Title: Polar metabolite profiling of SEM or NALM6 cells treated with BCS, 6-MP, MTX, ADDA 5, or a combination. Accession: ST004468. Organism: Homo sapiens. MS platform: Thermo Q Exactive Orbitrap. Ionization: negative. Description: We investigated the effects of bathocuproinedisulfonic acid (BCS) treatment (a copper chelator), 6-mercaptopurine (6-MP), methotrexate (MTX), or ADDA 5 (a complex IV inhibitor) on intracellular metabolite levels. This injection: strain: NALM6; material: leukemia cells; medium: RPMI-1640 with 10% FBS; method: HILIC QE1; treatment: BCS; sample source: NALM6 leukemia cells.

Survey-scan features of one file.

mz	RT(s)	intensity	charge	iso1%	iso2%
410.961	872	7.4e5	1	17	-
194.906	872	7.3e5	-	-	-
293.176	872	7.1e5	1	17	-
382.965	872	5.9e5	1	28	10
116.929	872	5.9e5	-	-	-
295.886	872	4.5e5	-	-	-
85.004	872	4.4e5	-	-	-
322.981	872	4.2e5	-	-	-
127.999	872	4.2e5	-	-	-
88.988	873	2.1e6	-	-	-
80.965	873	1.3e6	-	-	-
101.025	873	1.1e6	-	-	-
110.025	873	8.6e5	-	-	-
251.016	873	8.0e5	1	6	-
87.009	873	6.8e5	-	-	-
96.970	873	5.5e5	-	-	-
76.970	873	5.2e5	-	-	-
254.016	873	4.5e5	-	-	-
161.009	873	4.1e5	-	-	-
335.017	878	1.3e6	-	-	-
229.977	878	1.3e6	-	-	-
381.971	878	8.1e5	-	-	-
229.977	881	8.9e5	1	10	-
105.019	885	2.0e6	-	-	-
80.965	885	8.7e5	-	-	-
251.016	888	4.9e5	-	-	-
73.017	890	1.4e6	-	-	-
103.004	890	1.2e6	-	-	-
76.988	890	8.3e5	-	-	-
150.017	890	4.3e5	-	-	-
123.999	893	1.0e6	-	-	-
390.032	893	8.2e5	1	18	-
194.906	895	8.8e5	-	-	-
381.971	896	2.1e6	1	8	11
175.025	896	4.7e6	1	5	-
145.014	896	3.5e6	1	6	-
170.010	896	3.3e6	1	6	-
306.986	896	3.2e6	-	-	-
138.020	896	2.6e6	-	-	-
257.982	896	7.8e5	-	-	-
165.041	896	6.2e5	-	-	-
251.016	896	6.1e5	1	8	-
123.009	896	5.2e5	-	-	-
127.004	898	1.6e6	-	-	-
80.965	898	1.3e6	-	-	-
116.929	898	1.1e6	-	-	-
99.009	898	9.7e5	-	-	-
137.036	898	7.2e5	-	-	-
191.020	898	6.5e5	-	-	-
335.017	899	2.2e6	-	-	-
103.004	903	8.9e5	-	-	-
378.989	904	5.7e6	1	14	6
426.955	904	1.9e6	1	16	-
117.019	904	9.4e5	-	-	-
322.981	904	8.7e5	-	-	-
168.984	904	6.7e5	-	-	-
155.001	904	6.0e5	-	-	-
291.009	904	5.8e5	-	-	-
155.993	904	5.1e5	-	-	-
432.942	904	4.5e5	-	-	-
88.988	908	2.4e6	-	-	-
103.004	911	1.0e6	-	-	-
306.986	913	2.7e6	1	14	-
426.955	913	1.9e6	1	17	10
322.981	913	8.4e5	1	14	9
335.009	913	5.0e5	-	-	-
76.970	919	6.3e5	-	-	-
88.988	921	1.9e6	-	-	-
154.015	929	5.9e6	1	6	-
335.017	929	3.2e6	-	-	-
170.010	929	3.1e6	1	8	-
382.965	929	6.8e5	1	28	9
322.981	929	5.8e5	-	-	-
444.949	929	5.7e5	1	14	11
134.895	929	4.7e5	-	-	-
295.886	929	4.4e5	-	-	-
103.004	936	5.2e5	-	-	-
363.978	947	5.1e6	1	15	5
389.476	947	2.0e6	2	28	-
105.019	949	2.9e6	-	-	-
88.988	949	1.8e6	-	-	-
88.004	949	1.1e6	-	-	-
89.025	949	1.0e6	-	-	-
779.960	949	8.8e5	1	33	22
123.999	949	8.5e5	-	-	-
101.025	949	7.9e5	-	-	-
111.009	949	7.5e5	-	-	-
138.020	958	2.0e6	-	-	-
88.004	958	9.5e5	-	-	-
105.019	985	2.2e6	-	-	-
425.972	990	8.8e5	1	16	12
401.960	995	7.5e5	1	19	10
116.929	996	1.5e6	-	-	-
105.019	1013	2.1e6	-	-	-
138.020	1013	1.6e6	-	-	-
80.965	1013	8.6e5	-	-	-
123.999	1013	7.0e5	-	-	-
